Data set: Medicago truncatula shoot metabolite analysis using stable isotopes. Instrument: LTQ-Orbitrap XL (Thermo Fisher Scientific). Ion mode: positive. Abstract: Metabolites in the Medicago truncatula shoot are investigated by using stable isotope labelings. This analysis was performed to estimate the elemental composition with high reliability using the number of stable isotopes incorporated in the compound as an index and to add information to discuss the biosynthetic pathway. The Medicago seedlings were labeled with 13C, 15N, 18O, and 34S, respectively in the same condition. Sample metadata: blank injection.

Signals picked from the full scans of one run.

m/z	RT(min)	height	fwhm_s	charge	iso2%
457.351	52.94	7.8e3	40	-	-
403.319	52.99	1.6e4	13	-	-
443.335	52.99	1.4e4	18	-	-
172.116	52.99	1.3e4	22	-	-
1020.706	52.99	1.0e4	25	-	-
530.266	52.99	7.8e3	170	-	-
438.380	53.03	8.2e3	15	-	-
452.386	53.07	8.6e3	12	-	-
1043.463	53.11	1.3e4	15	-	-
323.147	53.11	9.1e3	253	-	-
517.226	53.11	7.9e3	63	-	-
589.320	53.11	7.8e3	33	-	-
744.584	53.15	9.6e3	45	-	-
554.464	53.19	1.0e4	53	-	-
574.293	53.19	9.0e3	85	-	-
561.413	53.19	8.2e3	80	-	-
701.432	53.24	2.8e4	23	1	-
1063.431	53.24	2.5e4	10	-	-
671.362	53.24	9.4e3	211	-	-
1199.505	53.28	1.6e4	10	-	-
679.450	53.28	1.5e4	23	-	-
1219.474	53.32	2.2e4	15	1	-
487.413	53.36	9.7e3	30	-	-
626.217	53.40	9.5e3	18	-	-
763.199	53.45	1.2e4	105	-	-
700.558	53.45	1.2e4	105	-	-
352.197	53.45	7.7e3	25	-	-
1079.484	53.49	1.6e4	15	1	-
677.497	53.57	1.0e4	238	-	-
711.519	53.57	9.6e3	95	-	-
605.440	53.57	7.7e3	30	-	-
550.323	53.62	8.7e3	40	-	-
461.361	53.74	1.1e4	110	-	-
776.234	53.74	8.3e3	28	-	-
669.347	53.91	8.2e3	112	-	-
1057.297	53.95	2.8e4	273	-	-
998.290	53.95	2.5e4	160	-	-
429.174	53.95	1.2e4	196	-	-
605.315	53.95	1.2e4	137	-	-
656.531	53.95	1.1e4	55	-	-
1078.747	53.95	1.1e4	22	-	-
367.210	53.95	7.8e3	110	-	-
475.252	53.99	1.1e4	265	-	-
730.584	53.99	9.1e3	172	-	-
933.639	53.99	7.8e3	77	-	-
1091.426	54.03	1.1e4	10	-	-
779.514	54.03	9.0e3	17	-	-
1059.294	54.03	7.7e3	160	-	-
696.477	54.08	2.1e4	27	-	-
1443.404	54.08	9.2e3	214	-	-
828.684	54.20	1.8e4	143	-	-
660.542	54.20	8.8e3	140	-	-
439.134	54.28	1.4e4	12	-	-
892.658	54.28	1.0e4	10	-	-
480.160	54.28	9.1e3	15	-	-
172.116	54.28	8.9e3	22	-	-
638.470	54.28	8.5e3	70	-	-
337.163	54.33	1.0e4	251	-	-
1219.474	54.33	1.0e4	15	1	-
762.199	54.41	2.5e4	105	-	-
848.632	54.41	1.2e4	12	-	-
853.250	54.41	1.0e4	50	-	-
671.385	54.45	1.6e4	25	1	-
999.291	54.45	1.6e4	180	1	-
1147.329	54.45	1.4e4	85	-	-
723.380	54.45	1.1e4	189	-	-
1444.403	54.45	1.0e4	167	-	-
686.183	54.45	9.2e3	17	-	-
522.292	54.45	8.1e3	107	-	-
637.466	54.49	2.4e4	179	-	-
1074.307	54.49	2.1e4	77	1	-
1073.310	54.49	1.8e4	110	-	-
850.666	54.49	1.4e4	112	-	-
804.605	54.49	1.2e4	17	-	-
687.357	54.49	1.1e4	174	-	-
808.667	54.49	9.5e3	123	-	-
751.535	54.49	8.9e3	113	-	-
612.505	54.49	8.3e3	50	-	-
434.239	54.49	7.7e3	120	-	-
518.266	54.53	8.3e3	160	-	-
1072.309	54.61	2.1e4	107	-	-
559.331	54.61	1.1e4	20	-	-
605.315	54.61	7.7e3	101	-	-
551.284	54.66	7.7e3	45	-	-
716.553	54.70	2.2e4	15	-	-
617.315	54.70	8.6e3	52	-	-
866.462	54.74	7.8e3	122	-	-
755.461	54.78	8.4e3	102	-	-
672.527	54.82	2.5e4	15	1	-
393.207	54.86	2.0e4	15	-	-
309.131	54.86	9.6e3	189	-	-
574.293	54.86	9.2e3	108	-	-
478.302	54.86	8.0e3	144	-	-
432.260	54.86	7.8e3	109	-	-
1146.328	54.91	1.3e4	95	-	-
633.471	54.91	1.0e4	165	-	-
628.500	54.95	2.7e4	15	1	-
1058.295	54.95	1.5e4	251	-	-
374.303	54.95	1.4e4	12	-	-
1148.327	54.95	1.3e4	95	1	-
633.456	54.95	1.0e4	12	-	-
311.147	54.95	9.4e3	236	-	-
559.310	54.95	8.7e3	265	-	-
394.244	54.95	8.5e3	107	-	-
649.341	54.95	7.7e3	158	-	-
619.455	54.99	1.0e4	221	-	-
589.320	54.99	7.8e3	97	-	-
555.315	54.99	7.7e3	115	-	-
467.128	55.03	1.4e4	15	-	-
475.377	55.03	1.1e4	25	-	-
1445.403	55.03	8.8e3	221	-	-
476.286	55.03	8.3e3	75	-	-
673.564	55.03	7.7e3	102	-	-
589.429	55.11	1.4e4	15	-	-
540.448	55.16	3.2e4	15	1	-
545.403	55.16	2.0e4	17	-	-
833.297	55.20	2.5e4	77	-	-
501.377	55.24	2.8e4	15	-	-
481.205	55.28	8.4e3	37	-	-
452.395	55.32	3.0e4	15	-	-
457.351	55.32	2.9e4	17	1	-
413.324	55.40	3.1e4	17	1	-
633.151	55.40	2.8e4	15	-	-
611.169	55.40	2.5e4	15	-	-
223.064	55.40	2.2e4	12	-	-
408.369	55.40	1.9e4	17	-	-
593.159	55.40	1.2e4	12	-	-
297.083	55.40	9.6e3	12	-	-
241.075	55.40	9.4e3	10	-	-
369.298	55.48	2.9e4	15	-	-
834.293	55.53	1.8e4	75	1	-
364.343	55.53	1.2e4	10	-	-
834.221	55.53	1.1e4	65	1	-
1001.288	55.53	8.0e3	167	-	-
892.279	55.78	1.0e4	27	-	-
878.284	55.82	2.3e4	27	1	54
871.182	55.86	3.1e4	22	1	47
815.216	55.86	1.8e4	27	1	50
877.264	55.86	7.8e3	27	-	-
891.280	55.90	1.5e4	29	-	-
864.268	55.94	2.6e4	27	1	55
1119.422	55.94	2.1e4	12	1	-
200.331	55.94	9.9e3	17	-	-
893.277	55.94	8.8e3	24	-	-
606.433	55.98	1.0e4	24	2	-
663.455	56.02	3.3e4	53	-	-
781.189	56.02	1.6e4	17	1	-
750.524	56.06	1.1e4	63	-	-
719.347	56.06	8.5e3	22	-	-
709.513	56.10	2.4e4	55	-	-
924.215	56.10	1.2e4	41	-	-
721.508	56.14	2.5e4	53	-	-
282.280	56.14	1.8e4	19	-	-
664.458	56.14	1.5e4	58	-	-
927.238	56.14	1.3e4	10	-	-
924.235	56.18	3.0e4	48	-	-
373.099	56.18	9.7e3	60	-	-
1074.289	56.22	1.4e4	41	-	-
499.362	56.22	1.4e4	17	-	-
455.335	56.22	1.4e4	12	-	-
694.497	56.22	1.3e4	60	-	-
573.498	56.22	1.1e4	58	-	-
924.198	56.22	1.1e4	46	1	75
687.444	56.22	9.8e3	58	-	-
924.184	56.22	9.0e3	46	-	-
703.509	56.22	9.0e3	22	2	-
494.406	56.22	9.0e3	10	-	-
926.348	56.22	8.8e3	26	-	-
503.408	56.22	7.7e3	17	-	-
736.544	56.26	3.3e4	43	1	-
722.512	56.26	1.3e4	48	-	-
786.535	56.26	9.6e3	65	1	-
577.306	56.26	8.2e3	19	-	-
970.293	56.26	7.9e3	41	-	-
475.100	56.26	7.8e3	12	-	-
925.313	56.30	2.6e4	50	1	42
924.313	56.30	2.3e4	31	-	-
924.223	56.30	1.8e4	26	1	73
355.153	56.30	8.6e3	34	-	-
1008.309	56.30	8.3e3	38	-	-
445.121	56.34	3.2e4	62	-	-
891.232	56.34	3.1e4	38	1	-
926.302	56.34	2.5e4	38	1	-
103.141	56.34	1.6e4	48	-	-
1075.289	56.34	1.5e4	48	1	56
231.068	56.34	1.4e4	53	-	-
231.318	56.34	1.2e4	48	2	-
982.332	56.34	1.1e4	38	-	-
926.330	56.34	9.5e3	55	-	-
1080.245	56.34	9.4e3	31	-	-
925.235	56.38	3.2e4	46	-	-
927.237	56.38	1.3e4	29	1	-
683.973	56.38	8.8e3	19	-	-
925.241	56.46	2.9e4	24	-	-
659.483	56.46	1.4e4	26	2	-
925.330	56.46	1.2e4	38	-	-
231.568	56.46	1.0e4	48	-	-
662.462	56.46	1.0e4	22	-	-
1007.309	56.46	8.3e3	55	-	-
924.168	56.46	7.8e3	19	-	-
681.997	56.50	8.7e3	31	-	-
942.283	56.54	1.2e4	48	-	-
950.196	56.54	9.8e3	48	-	-
446.120	56.54	8.3e3	65	-	-
926.219	56.58	1.3e4	22	-	-
661.960	56.58	1.1e4	22	-	-
525.377	56.58	9.7e3	14	-	-
481.351	56.58	8.9e3	12	-	-
637.469	56.66	1.4e4	29	2	-
924.354	56.66	1.1e4	43	1	74
639.947	56.66	8.9e3	29	-	-
924.317	56.70	1.7e4	31	-	-
926.230	56.70	1.1e4	17	-	-
745.500	56.70	9.2e3	14	-	-
354.337	56.74	2.2e4	17	-	-
